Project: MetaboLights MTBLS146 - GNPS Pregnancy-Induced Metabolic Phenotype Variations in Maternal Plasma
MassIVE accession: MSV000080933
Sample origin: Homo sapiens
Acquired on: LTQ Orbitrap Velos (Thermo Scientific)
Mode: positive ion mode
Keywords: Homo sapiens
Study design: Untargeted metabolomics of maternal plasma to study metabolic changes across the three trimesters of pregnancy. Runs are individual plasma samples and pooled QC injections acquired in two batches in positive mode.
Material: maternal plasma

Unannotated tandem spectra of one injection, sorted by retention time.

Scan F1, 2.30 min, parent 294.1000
ions = {
    132.1190: 18,
    133.1113: 9,
    160.0559: 100,
    161.0587: 72,
    247.1714: 6,
    248.1474: 10
}

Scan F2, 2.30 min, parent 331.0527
ions = {
    198.1264: 3,
    225.0655: 17,
    251.1919: 3,
    254.9929: 3,
    269.1127: 27,
    271.1023: 4,
    273.1458: 4,
    287.1288: 100
}

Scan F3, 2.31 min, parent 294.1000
ions = {
    132.1245: 18,
    133.1285: 10,
    160.1093: 100,
    161.0789: 74,
    247.1562: 6,
    248.1625: 11
}

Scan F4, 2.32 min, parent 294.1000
ions = {
    132.1295: 18,
    133.0662: 8,
    160.0790: 100,
    161.0555: 66,
    247.1648: 6,
    248.1557: 10
}

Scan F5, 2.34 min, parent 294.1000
ions = {
    132.0946: 18,
    133.1138: 9,
    160.0918: 100,
    161.0836: 56,
    247.2007: 7,
    248.1492: 9
}

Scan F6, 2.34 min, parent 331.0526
ions = {
    198.0540: 3,
    225.1018: 15,
    243.1332: 2,
    269.0831: 31,
    270.9768: 4,
    273.1588: 4,
    287.1117: 100
}

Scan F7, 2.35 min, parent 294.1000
ions = {
    132.1347: 18,
    133.1298: 7,
    160.0910: 100,
    161.0946: 57,
    247.1811: 8,
    248.1342: 9
}

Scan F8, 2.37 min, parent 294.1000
ions = {
    132.0874: 17,
    133.0677: 7,
    160.0519: 100,
    161.0487: 51,
    247.1121: 8,
    248.0910: 7
}

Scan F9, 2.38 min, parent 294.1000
ions = {
    132.0828: 18,
    133.1160: 7,
    160.0871: 100,
    161.0374: 61,
    247.1227: 8,
    248.1590: 9
}

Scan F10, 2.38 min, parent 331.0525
ions = {
    225.0277: 13,
    243.2216: 2,
    251.1937: 2,
    252.9743: 2,
    269.1293: 28,
    273.2209: 2,
    287.1214: 100,
    313.3543: 3
}

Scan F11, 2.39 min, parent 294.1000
ions = {
    132.1039: 19,
    133.1005: 8,
    160.0770: 100,
    161.0298: 71,
    247.1665: 8,
    248.1291: 11
}

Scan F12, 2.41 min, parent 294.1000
ions = {
    132.1230: 17,
    133.1024: 7,
    160.1337: 100,
    161.0839: 56,
    247.1526: 7,
    248.1721: 8
}

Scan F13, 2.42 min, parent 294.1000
ions = {
    132.1008: 18,
    133.1111: 9,
    160.0862: 100,
    161.0713: 70,
    247.1805: 6,
    248.1589: 12
}

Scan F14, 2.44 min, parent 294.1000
ions = {
    132.0748: 18,
    133.0575: 9,
    160.0566: 100,
    161.0410: 72,
    247.1122: 6,
    248.1074: 11
}

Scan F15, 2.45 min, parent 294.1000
ions = {
    132.1041: 18,
    133.1094: 8,
    160.1172: 100,
    161.0870: 60,
    247.1722: 7,
    248.1863: 9
}

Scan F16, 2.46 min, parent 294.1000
ions = {
    132.1247: 17,
    133.1168: 8,
    160.0860: 100,
    161.0801: 64,
    247.1497: 7,
    248.1703: 9
}

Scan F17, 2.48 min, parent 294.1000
ions = {
    132.1170: 18,
    133.0982: 10,
    160.0746: 100,
    161.0656: 72,
    247.1465: 6,
    248.1545: 11
}

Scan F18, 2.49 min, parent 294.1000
ions = {
    132.0610: 20,
    133.0647: 8,
    160.0647: 100,
    161.0463: 73,
    247.0983: 8,
    248.1219: 11
}

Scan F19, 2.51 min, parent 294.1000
ions = {
    132.1174: 20,
    133.1120: 8,
    160.0709: 100,
    161.0863: 65,
    247.1630: 7,
    248.1584: 11
}

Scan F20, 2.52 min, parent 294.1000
ions = {
    132.0977: 16,
    133.0513: 8,
    160.0772: 100,
    161.0492: 69,
    247.1506: 6,
    248.1248: 9
}

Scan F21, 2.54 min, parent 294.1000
ions = {
    132.0902: 16,
    133.0908: 7,
    160.0517: 100,
    161.0591: 51,
    247.1691: 7,
    248.1262: 6
}

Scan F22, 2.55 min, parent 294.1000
ions = {
    132.1071: 20,
    133.0808: 8,
    160.0449: 100,
    161.0798: 65,
    247.1193: 7,
    248.1404: 11
}

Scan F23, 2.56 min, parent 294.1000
ions = {
    132.0777: 19,
    133.0968: 8,
    160.0822: 100,
    161.0308: 69,
    247.1195: 6,
    248.1438: 11
}

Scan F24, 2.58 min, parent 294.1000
ions = {
    132.0690: 19,
    133.0571: 9,
    160.0363: 100,
    161.0360: 71,
    247.0914: 7,
    248.1376: 11
}

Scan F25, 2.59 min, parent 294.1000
ions = {
    132.0796: 18,
    133.0755: 9,
    160.0759: 100,
    161.0659: 74,
    247.1389: 6,
    248.1508: 11
}

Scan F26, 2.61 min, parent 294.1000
ions = {
    132.0851: 17,
    133.0885: 8,
    160.0674: 100,
    161.0351: 70,
    247.0977: 6,
    248.1304: 11
}

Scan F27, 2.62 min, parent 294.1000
ions = {
    132.0717: 17,
    133.0585: 8,
    160.0786: 100,
    161.0389: 58,
    247.1067: 8,
    248.1341: 9
}

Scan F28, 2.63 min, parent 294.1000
ions = {
    132.1015: 19,
    133.0936: 8,
    160.0808: 100,
    161.0807: 61,
    247.1553: 7,
    248.1782: 9
}

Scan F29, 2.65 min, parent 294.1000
ions = {
    132.0898: 21,
    133.1039: 10,
    160.0766: 100,
    161.0511: 78,
    247.1128: 7,
    248.1281: 11
}

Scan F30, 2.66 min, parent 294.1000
ions = {
    132.1226: 16,
    133.1228: 9,
    160.1052: 100,
    161.0779: 71,
    247.1623: 6,
    248.1507: 11
}

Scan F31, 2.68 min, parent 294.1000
ions = {
    132.1217: 20,
    133.1084: 10,
    160.0992: 100,
    161.0646: 77,
    247.1542: 6,
    248.1076: 11
}

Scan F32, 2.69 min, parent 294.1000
ions = {
    132.0789: 19,
    133.0625: 8,
    160.0635: 100,
    161.0708: 62,
    247.1319: 7,
    248.1176: 10
}

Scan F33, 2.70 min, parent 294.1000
ions = {
    132.0839: 18,
    133.0640: 9,
    160.0648: 100,
    161.0351: 78,
    247.0905: 7,
    248.0763: 12
}

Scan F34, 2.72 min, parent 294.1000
ions = {
    132.0695: 18,
    133.0863: 10,
    160.0655: 100,
    161.0437: 76,
    247.1180: 7,
    248.1583: 12
}

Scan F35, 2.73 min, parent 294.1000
ions = {
    132.0913: 17,
    133.0794: 7,
    160.1085: 100,
    161.0656: 60,
    247.1208: 8,
    248.1302: 10
}

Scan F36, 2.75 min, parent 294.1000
ions = {
    132.1389: 19,
    133.1108: 7,
    160.0960: 100,
    161.0908: 54,
    247.1851: 7,
    248.1783: 8
}

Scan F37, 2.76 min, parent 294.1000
ions = {
    132.1110: 18,
    133.0995: 11,
    160.0856: 100,
    161.0686: 75,
    247.1629: 6,
    248.1703: 12
}

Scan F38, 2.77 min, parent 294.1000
ions = {
    132.1082: 19,
    133.1217: 9,
    160.1141: 100,
    161.0771: 69,
    247.1762: 7,
    248.1524: 11
}

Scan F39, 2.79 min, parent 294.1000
ions = {
    132.0632: 17,
    133.0854: 10,
    160.0411: 100,
    161.0424: 74,
    247.1600: 7,
    248.1634: 12
}

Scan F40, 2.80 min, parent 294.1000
ions = {
    132.1224: 19,
    133.1127: 7,
    160.0642: 100,
    161.0583: 60,
    247.1796: 7,
    248.1708: 10
}

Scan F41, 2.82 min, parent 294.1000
ions = {
    132.0704: 17,
    133.0868: 9,
    160.0715: 100,
    161.0740: 69,
    247.1384: 7,
    248.1238: 9
}

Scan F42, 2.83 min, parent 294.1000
ions = {
    132.0563: 18,
    133.0785: 9,
    160.0391: 100,
    161.0251: 66,
    247.0875: 7,
    248.0948: 11
}

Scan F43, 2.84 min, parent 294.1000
ions = {
    132.0640: 18,
    133.0704: 7,
    160.0585: 100,
    161.0479: 55,
    247.1427: 8,
    248.1284: 9
}

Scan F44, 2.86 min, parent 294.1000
ions = {
    132.0835: 18,
    133.0643: 8,
    160.0791: 100,
    161.0386: 75,
    247.1561: 8,
    248.1124: 11
}

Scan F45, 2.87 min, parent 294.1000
ions = {
    132.0849: 17,
    133.0944: 7,
    160.0786: 100,
    161.0545: 53,
    247.1549: 7,
    248.1416: 9
}

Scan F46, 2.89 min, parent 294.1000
ions = {
    132.0942: 16,
    133.0899: 7,
    160.0553: 100,
    161.0388: 51,
    247.1393: 7,
    248.1057: 8
}

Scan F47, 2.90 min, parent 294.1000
ions = {
    132.0917: 19,
    133.1158: 7,
    160.0680: 100,
    161.0657: 54,
    247.1445: 7,
    248.1449: 8
}

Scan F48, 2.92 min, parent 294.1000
ions = {
    132.0898: 17,
    133.0828: 9,
    160.1079: 100,
    161.0891: 70,
    247.1452: 6,
    248.1844: 10
}

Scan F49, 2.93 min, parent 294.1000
ions = {
    132.0851: 19,
    133.0663: 10,
    160.0733: 100,
    161.0494: 66,
    247.1010: 7,
    248.1453: 11
}

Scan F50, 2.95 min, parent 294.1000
ions = {
    132.1466: 20,
    133.1074: 10,
    160.1273: 100,
    161.0839: 74,
    247.2145: 6,
    248.1839: 11
}

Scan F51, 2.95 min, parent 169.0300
ions = {
    123.1349: 3,
    126.0705: 11,
    127.0584: 32,
    141.0441: 100,
    142.0338: 2,
    151.0814: 11,
    152.0091: 36
}

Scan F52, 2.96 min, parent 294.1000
ions = {
    132.1360: 18,
    133.1224: 6,
    160.1326: 100,
    161.0816: 42,
    247.1705: 8,
    248.1980: 7
}

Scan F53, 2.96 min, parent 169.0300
ions = {
    123.1236: 3,
    125.1644: 3,
    126.0611: 8,
    127.0879: 31,
    141.0668: 100,
    142.1345: 2,
    151.1033: 9,
    152.0314: 30
}

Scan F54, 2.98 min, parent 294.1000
ions = {
    132.0915: 19,
    133.1091: 7,
    160.1177: 100,
    161.0676: 64,
    247.1340: 6,
    248.1226: 10
}

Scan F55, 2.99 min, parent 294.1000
ions = {
    132.0887: 18,
    133.0740: 9,
    160.0428: 100,
    161.0289: 77,
    247.1392: 6,
    248.1196: 11
}

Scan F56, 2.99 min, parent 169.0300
ions = {
    123.1379: 3,
    126.0989: 7,
    127.0713: 22,
    137.1387: 2,
    141.0621: 100,
    142.0146: 4,
    151.0485: 8,
    152.0342: 34
}

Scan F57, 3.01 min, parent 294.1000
ions = {
    132.0847: 19,
    133.0816: 9,
    160.0673: 100,
    161.0620: 78,
    247.1563: 6,
    248.1634: 11
}

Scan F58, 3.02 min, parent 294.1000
ions = {
    132.0766: 17,
    133.1047: 8,
    160.0749: 100,
    161.0522: 52,
    247.1525: 8,
    248.1394: 9
}

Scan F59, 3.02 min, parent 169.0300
ions = {
    123.0823: 2,
    126.0630: 8,
    127.0867: 31,
    141.0154: 100,
    142.1306: 4,
    151.1389: 8,
    152.0269: 33
}

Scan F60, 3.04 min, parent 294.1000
ions = {
    132.0934: 16,
    133.0965: 7,
    160.0730: 100,
    161.0673: 53,
    247.1173: 7,
    248.1052: 8
}

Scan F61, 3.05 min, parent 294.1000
ions = {
    132.0637: 17,
    133.0785: 9,
    160.0558: 100,
    161.0424: 67,
    247.1199: 7,
    248.1173: 10
}

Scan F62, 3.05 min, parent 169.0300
ions = {
    124.8578: 2,
    126.0468: 7,
    127.0422: 22,
    141.0168: 100,
    142.0627: 3,
    151.0995: 8,
    152.0055: 33
}

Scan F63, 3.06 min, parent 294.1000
ions = {
    132.0956: 18,
    133.0986: 10,
    160.0538: 100,
    161.0581: 71,
    247.1205: 6,
    248.1183: 11
}

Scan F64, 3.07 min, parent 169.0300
ions = {
    126.0705: 8,
    127.0682: 25,
    141.0803: 100,
    142.0336: 3,
    151.0944: 8,
    152.0324: 35
}

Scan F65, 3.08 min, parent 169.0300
ions = {
    123.0038: 2,
    125.0986: 2,
    125.9947: 8,
    127.0391: 24,
    141.0356: 100,
    142.0740: 3,
    151.0303: 7,
    152.0145: 33
}

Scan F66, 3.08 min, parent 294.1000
ions = {
    132.0835: 18,
    133.0787: 9,
    160.0519: 100,
    161.0456: 71,
    247.1252: 6,
    248.1126: 11
}

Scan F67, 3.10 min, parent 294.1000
ions = {
    132.0632: 18,
    133.0730: 8,
    160.0779: 100,
    161.0328: 68,
    247.1017: 6,
    248.1310: 11
}

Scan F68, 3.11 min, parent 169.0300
ions = {
    126.0036: 7,
    127.0243: 25,
    141.0390: 100,
    142.1346: 3,
    151.0541: 6,
    151.9984: 36
}

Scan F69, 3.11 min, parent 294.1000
ions = {
    132.0834: 17,
    133.0615: 6,
    160.0734: 100,
    161.0265: 45,
    247.1412: 7,
    248.1105: 7
}

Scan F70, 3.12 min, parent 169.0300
ions = {
    126.0222: 9,
    127.0643: 22,
    141.0410: 100,
    142.0326: 3,
    151.0617: 8,
    152.0168: 34
}

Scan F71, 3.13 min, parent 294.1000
ions = {
    132.0910: 17,
    133.1206: 9,
    160.0861: 100,
    161.0741: 61,
    247.1657: 7,
    248.1530: 8
}

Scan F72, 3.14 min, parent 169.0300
ions = {
    125.1363: 2,
    126.0756: 10,
    127.0582: 26,
    137.0040: 2,
    141.0745: 100,
    141.9913: 2,
    151.0887: 8,
    152.0581: 42
}

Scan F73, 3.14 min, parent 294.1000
ions = {
    132.0984: 19,
    133.1181: 8,
    160.0681: 100,
    161.0542: 71,
    247.1021: 7,
    248.1336: 11
}

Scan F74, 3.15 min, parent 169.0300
ions = {
    125.1246: 2,
    126.0617: 9,
    127.0267: 23,
    137.1236: 2,
    141.0285: 100,
    142.0953: 4,
    151.0552: 9,
    151.9949: 34
}

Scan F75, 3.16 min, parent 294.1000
ions = {
    132.1016: 19,
    133.1144: 10,
    160.0956: 100,
    161.0685: 76,
    247.1547: 7,
    248.1901: 11
}

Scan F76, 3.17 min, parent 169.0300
ions = {
    126.1522: 8,
    127.1084: 24,
    141.0802: 100,
    142.0916: 2,
    151.1138: 8,
    152.0669: 34
}

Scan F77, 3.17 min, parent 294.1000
ions = {
    132.1304: 18,
    133.1324: 9,
    160.0838: 100,
    161.0891: 76,
    247.1626: 6,
    248.1716: 11
}

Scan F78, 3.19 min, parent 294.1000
ions = {
    132.0828: 17,
    133.0972: 10,
    160.0877: 100,
    161.0482: 75,
    247.0955: 6,
    248.1431: 10
}

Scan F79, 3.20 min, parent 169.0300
ions = {
    125.1583: 2,
    126.1204: 8,
    127.0693: 25,
    140.9905: 100,
    142.0713: 3,
    151.0490: 7,
    152.0596: 35
}

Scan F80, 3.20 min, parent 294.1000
ions = {
    132.1102: 18,
    133.1169: 10,
    160.0971: 100,
    161.0690: 73,
    247.1805: 6,
    248.1529: 11
}

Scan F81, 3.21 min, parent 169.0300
ions = {
    109.1287: 2,
    123.1540: 2,
    126.0388: 7,
    127.0535: 24,
    141.0519: 100,
    142.0540: 4,
    151.0759: 5,
    152.0154: 38
}

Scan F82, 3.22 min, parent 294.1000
ions = {
    132.0616: 16,
    133.0596: 8,
    160.0635: 100,
    161.0426: 61,
    247.1161: 6,
    248.1038: 10
}

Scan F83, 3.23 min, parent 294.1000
ions = {
    132.1120: 17,
    133.1017: 7,
    160.1036: 100,
    161.0695: 59,
    247.1235: 8,
    248.1765: 10
}

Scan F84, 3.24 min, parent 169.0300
ions = {
    123.1463: 3,
    126.0222: 7,
    127.0437: 31,
    141.0427: 100,
    142.0103: 6,
    151.0688: 8,
    152.0054: 36
}

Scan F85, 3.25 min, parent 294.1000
ions = {
    132.0576: 17,
    133.0797: 7,
    160.0585: 100,
    161.0383: 61,
    247.1143: 7,
    248.1171: 9
}

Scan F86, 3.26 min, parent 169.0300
ions = {
    126.0202: 7,
    127.0642: 24,
    140.9957: 100,
    142.0266: 5,
    151.0343: 8,
    151.9680: 38
}

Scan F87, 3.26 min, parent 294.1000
ions = {
    132.1052: 18,
    133.1096: 10,
    160.0973: 100,
    161.0746: 76,
    247.1370: 6,
    248.1348: 12
}

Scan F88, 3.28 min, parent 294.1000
ions = {
    132.1280: 17,
    133.0840: 9,
    160.0605: 100,
    161.0631: 67,
    247.1146: 6,
    248.1596: 10
}

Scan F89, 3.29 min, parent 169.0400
ions = {
    126.0378: 9,
    127.0429: 27,
    141.0457: 100,
    142.0528: 3,
    151.0548: 10,
    151.9947: 35
}

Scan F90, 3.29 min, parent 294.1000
ions = {
    132.0999: 18,
    133.0760: 9,
    160.0920: 100,
    161.0569: 74,
    247.1202: 6,
    248.1365: 12
}

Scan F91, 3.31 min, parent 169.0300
ions = {
    125.1107: 3,
    126.1319: 7,
    127.0748: 29,
    141.0407: 100,
    142.1078: 3,
    151.0854: 9,
    152.0342: 34
}
